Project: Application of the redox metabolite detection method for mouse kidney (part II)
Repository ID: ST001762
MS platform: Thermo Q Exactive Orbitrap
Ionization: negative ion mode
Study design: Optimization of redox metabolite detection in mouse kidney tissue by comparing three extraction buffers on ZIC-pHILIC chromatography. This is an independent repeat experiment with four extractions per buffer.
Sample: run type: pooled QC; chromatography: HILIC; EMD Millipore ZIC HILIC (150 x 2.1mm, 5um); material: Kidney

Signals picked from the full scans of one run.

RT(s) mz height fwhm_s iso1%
525 367.106 3.7e5 12 -
525 686.103 7.1e4 10 -
525 333.047 5.0e4 10 -
526 333.068 2.2e5 21 -
526 163.073 9.9e4 12 -
526 397.018 9.1e4 15 -
526 148.033 9.0e4 15 -
526 218.031 7.5e4 9 -
526 299.118 7.0e4 13 -
526 369.019 6.0e4 6 -
526 146.025 4.6e4 19 -
526 293.051 4.0e4 16 -
526 156.982 3.8e4 10 -
527 185.112 2.6e5 288 -
527 371.083 2.0e5 15 17
527 347.026 1.7e5 27 -
527 310.125 1.2e5 13 -
527 133.087 9.7e4 13 -
527 379.069 8.6e4 13 -
527 465.028 6.1e4 13 -
527 458.903 6.1e4 10 -
527 610.611 6.0e4 10 -
527 221.182 5.4e4 4 -
527 360.011 4.5e4 3 -
527 486.056 4.3e4 6 -
527 305.051 4.1e4 3 -
527 221.154 3.9e4 4 -
527 220.147 3.9e4 6 -
527 305.065 3.7e4 6 -
529 331.555 2.4e5 12 24
529 96.977 2.0e5 9 -
529 93.035 1.7e5 19 -
529 341.073 8.2e4 10 -
529 334.075 5.3e4 4 -
529 364.077 4.8e4 10 -
529 310.724 4.0e4 4 -
529 687.108 3.9e4 6 -
529 431.030 3.8e4 4 -
530 272.089 2.8e5 28 -
530 227.992 1.7e5 11 -
